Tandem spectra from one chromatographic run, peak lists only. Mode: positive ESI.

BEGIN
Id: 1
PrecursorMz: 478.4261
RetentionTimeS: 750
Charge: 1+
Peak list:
peak(214.180, 9999)
peak(182.154, 8119)
peak(446.400, 809)
END

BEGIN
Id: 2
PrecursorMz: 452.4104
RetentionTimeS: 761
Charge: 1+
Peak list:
peak(186.149, 9999)
peak(154.123, 6493)
peak(109.101, 1052)
peak(411.216, 605)
END

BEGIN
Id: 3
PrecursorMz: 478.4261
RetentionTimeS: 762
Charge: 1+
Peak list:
peak(186.149, 9999)
peak(154.123, 6293)
peak(109.101, 1063)
END

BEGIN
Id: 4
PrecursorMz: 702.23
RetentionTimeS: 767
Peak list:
peak(299.062, 9999)
peak(91.058, 9916)
peak(355.070, 6982)
peak(359.029, 5439)
peak(167.056, 5390)
peak(285.010, 4138)
peak(415.037, 3967)
peak(371.064, 3203)
peak(344.977, 3125)
peak(239.096, 2959)
peak(237.080, 2754)
peak(225.043, 2473)
peak(460.952, 2297)
peak(149.045, 2180)
peak(226.952, 2062)
peak(223.064, 2005)
peak(227.202, 1601)
peak(357.069, 1481)
END

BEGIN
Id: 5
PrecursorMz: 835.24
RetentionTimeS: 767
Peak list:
peak(91.058, 9999)
peak(299.062, 7363)
peak(356.071, 6171)
peak(357.069, 5644)
peak(355.071, 5444)
peak(167.056, 4809)
peak(239.095, 4753)
peak(300.063, 4736)
peak(301.059, 4270)
peak(240.095, 3310)
peak(358.068, 3076)
peak(285.009, 3020)
peak(286.008, 2588)
peak(149.045, 2226)
peak(359.030, 2198)
peak(287.006, 2097)
peak(241.093, 1933)
peak(225.044, 1878)
END

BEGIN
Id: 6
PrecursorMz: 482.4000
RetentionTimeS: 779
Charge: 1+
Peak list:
peak(482.398, 9999)
peak(81.070, 7489)
peak(95.086, 3181)
peak(93.070, 2827)
peak(119.086, 2369)
peak(107.086, 2293)
peak(227.201, 2038)
peak(109.101, 1954)
peak(138.092, 1775)
peak(121.101, 1711)
peak(79.055, 1368)
peak(149.132, 1359)
peak(123.117, 1021)
peak(108.081, 987)
peak(105.070, 978)
peak(147.117, 932)
peak(124.076, 917)
peak(133.101, 902)
END

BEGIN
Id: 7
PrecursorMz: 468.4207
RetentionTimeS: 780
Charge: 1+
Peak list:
peak(81.070, 9999)
peak(468.423, 9272)
peak(95.086, 5981)
peak(84.081, 4782)
peak(152.144, 4172)
peak(109.101, 3696)
peak(410.379, 3056)
peak(107.086, 2680)
peak(135.117, 2654)
peak(93.070, 2634)
peak(126.092, 2470)
peak(121.102, 2224)
peak(220.206, 2203)
peak(96.081, 2003)
peak(123.117, 1822)
peak(147.117, 1706)
peak(119.086, 1620)
peak(342.316, 1586)
END

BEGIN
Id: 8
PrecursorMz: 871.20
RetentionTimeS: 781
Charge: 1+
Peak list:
peak(871.204, 9999)
peak(91.058, 1681)
peak(357.069, 1434)
peak(301.060, 1224)
peak(299.061, 1072)
peak(287.007, 923)
peak(361.027, 902)
peak(300.062, 495)
peak(358.070, 441)
peak(237.079, 426)
peak(167.056, 413)
peak(285.009, 407)
peak(359.027, 403)
peak(362.027, 396)
peak(303.060, 395)
peak(360.028, 383)
peak(238.082, 375)
peak(356.072, 368)
END

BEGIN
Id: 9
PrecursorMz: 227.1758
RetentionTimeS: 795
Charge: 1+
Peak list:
peak(100.112, 9999)
peak(227.176, 4394)
peak(209.165, 3156)
peak(84.960, 453)
END

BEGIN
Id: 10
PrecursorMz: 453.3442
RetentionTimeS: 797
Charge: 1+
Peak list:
peak(453.344, 9999)
peak(435.334, 4191)
peak(209.165, 3567)
peak(100.112, 3366)
peak(210.149, 2868)
peak(336.228, 1578)
peak(226.192, 1417)
peak(182.154, 850)
peak(326.280, 726)
peak(139.087, 393)
peak(127.087, 333)
peak(228.161, 306)
peak(83.086, 197)
peak(140.071, 188)
END

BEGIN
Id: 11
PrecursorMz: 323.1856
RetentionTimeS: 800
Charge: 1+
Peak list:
peak(273.149, 9999)
peak(245.153, 7652)
peak(227.143, 6331)
peak(255.138, 5521)
peak(185.133, 4875)
peak(145.101, 4164)
peak(143.085, 3894)
peak(157.102, 3690)
peak(159.117, 3476)
peak(119.086, 3253)
peak(231.102, 2828)
peak(305.174, 2700)
peak(105.070, 2538)
peak(199.149, 2500)
peak(107.086, 2460)
peak(131.086, 2243)
peak(259.169, 2196)
peak(217.087, 2127)
END

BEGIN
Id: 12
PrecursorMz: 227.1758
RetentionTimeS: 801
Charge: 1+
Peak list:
peak(100.112, 9999)
peak(227.176, 4433)
peak(209.165, 3127)
peak(83.086, 468)
peak(90.977, 463)
END

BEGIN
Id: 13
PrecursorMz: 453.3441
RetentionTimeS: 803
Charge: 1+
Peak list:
peak(453.344, 9999)
peak(435.333, 3293)
peak(209.165, 3022)
peak(100.112, 2654)
peak(210.149, 2536)
peak(336.229, 1035)
peak(226.192, 1015)
peak(182.154, 887)
peak(326.280, 430)
peak(139.087, 382)
peak(128.071, 356)
peak(228.160, 309)
peak(83.086, 278)
END

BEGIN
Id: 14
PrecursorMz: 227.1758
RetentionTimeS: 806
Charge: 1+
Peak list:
peak(100.112, 9999)
peak(227.176, 4458)
peak(209.165, 3344)
peak(83.086, 545)
END

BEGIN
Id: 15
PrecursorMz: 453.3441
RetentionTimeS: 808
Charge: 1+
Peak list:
peak(453.344, 9999)
peak(435.333, 3032)
peak(100.112, 2983)
peak(210.149, 2248)
peak(209.165, 2235)
peak(336.229, 1124)
peak(182.154, 857)
peak(226.192, 793)
peak(326.280, 523)
peak(417.324, 222)
peak(139.087, 199)
peak(128.071, 164)
peak(83.086, 147)
peak(107.086, 122)
END

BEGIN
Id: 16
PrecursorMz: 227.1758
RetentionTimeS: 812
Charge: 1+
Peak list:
peak(100.112, 9999)
peak(227.176, 4289)
peak(209.165, 3022)
peak(83.086, 498)
END

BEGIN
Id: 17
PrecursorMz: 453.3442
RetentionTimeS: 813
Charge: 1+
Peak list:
peak(453.344, 9999)
peak(435.333, 3530)
peak(100.112, 2829)
peak(209.165, 2690)
peak(210.149, 2536)
peak(226.192, 997)
peak(336.229, 953)
peak(182.154, 881)
peak(326.280, 492)
peak(228.160, 295)
peak(139.087, 249)
peak(128.070, 215)
peak(417.323, 200)
peak(83.086, 195)
peak(111.044, 174)
peak(227.176, 174)
END

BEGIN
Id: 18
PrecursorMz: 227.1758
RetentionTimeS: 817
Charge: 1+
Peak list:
peak(100.112, 9999)
peak(227.176, 4548)
peak(209.165, 3213)
END

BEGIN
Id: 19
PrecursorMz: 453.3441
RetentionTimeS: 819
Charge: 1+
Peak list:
peak(453.344, 9999)
peak(435.333, 3442)
peak(209.165, 2037)
peak(100.112, 1759)
peak(210.149, 1488)
peak(336.229, 831)
peak(226.191, 724)
peak(182.154, 461)
peak(326.280, 375)
peak(139.087, 251)
peak(335.245, 160)
END

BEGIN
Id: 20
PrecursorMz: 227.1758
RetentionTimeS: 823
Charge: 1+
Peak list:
peak(100.112, 9999)
peak(227.176, 3464)
peak(209.165, 2866)
peak(83.086, 472)
END

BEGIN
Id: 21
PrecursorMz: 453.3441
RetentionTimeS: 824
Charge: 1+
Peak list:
peak(453.344, 9999)
peak(435.333, 3005)
peak(209.166, 1767)
peak(210.149, 1348)
peak(100.112, 1225)
peak(336.228, 344)
peak(226.193, 299)
peak(326.280, 227)
peak(92.956, 195)
peak(145.150, 192)
peak(434.470, 192)
peak(168.179, 190)
peak(83.054, 186)
END

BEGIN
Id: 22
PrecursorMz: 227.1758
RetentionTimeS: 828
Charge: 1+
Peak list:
peak(100.112, 9999)
peak(227.176, 4477)
peak(209.165, 3112)
peak(83.086, 404)
END

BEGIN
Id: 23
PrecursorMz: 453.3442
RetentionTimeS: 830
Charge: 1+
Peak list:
peak(453.344, 9999)
peak(100.112, 4897)
peak(209.165, 4509)
peak(210.149, 4130)
peak(435.333, 3354)
peak(182.154, 1940)
peak(226.192, 1595)
peak(326.282, 573)
peak(233.113, 439)
peak(395.281, 406)
peak(253.932, 366)
peak(117.138, 348)
peak(128.071, 340)
END

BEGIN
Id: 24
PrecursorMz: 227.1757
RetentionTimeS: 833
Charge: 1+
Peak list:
peak(100.112, 9999)
peak(227.176, 4646)
peak(209.165, 3159)
peak(83.086, 458)
END

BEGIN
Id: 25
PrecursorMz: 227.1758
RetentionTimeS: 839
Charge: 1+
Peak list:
peak(100.112, 9999)
peak(227.176, 4152)
peak(209.165, 3122)
peak(83.086, 416)
END

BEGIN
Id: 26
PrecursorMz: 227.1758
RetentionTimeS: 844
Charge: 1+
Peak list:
peak(100.112, 9999)
peak(227.176, 4292)
peak(209.165, 2900)
peak(83.086, 503)
END

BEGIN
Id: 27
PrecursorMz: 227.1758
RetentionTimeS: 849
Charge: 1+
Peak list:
peak(100.112, 9999)
peak(227.176, 3842)
peak(209.165, 3186)
peak(83.086, 491)
END

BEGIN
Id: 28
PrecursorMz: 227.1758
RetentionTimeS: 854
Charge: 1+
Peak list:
peak(100.112, 9999)
peak(227.176, 4502)
peak(209.165, 3091)
peak(83.086, 413)
END

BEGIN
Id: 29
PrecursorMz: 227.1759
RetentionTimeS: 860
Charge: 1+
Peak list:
peak(100.112, 9999)
peak(227.176, 3647)
peak(209.165, 2785)
END

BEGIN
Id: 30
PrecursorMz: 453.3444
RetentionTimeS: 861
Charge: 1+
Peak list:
peak(453.344, 9999)
peak(435.334, 4155)
peak(209.165, 2215)
peak(100.112, 1517)
peak(226.192, 1434)
peak(210.150, 1335)
peak(113.948, 440)
peak(162.970, 379)
END

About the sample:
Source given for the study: environmental samples
Instrument: Q Exactive
Extract: solid-phase extraction (PPL)
Setting: coral reef, Moorea
Material: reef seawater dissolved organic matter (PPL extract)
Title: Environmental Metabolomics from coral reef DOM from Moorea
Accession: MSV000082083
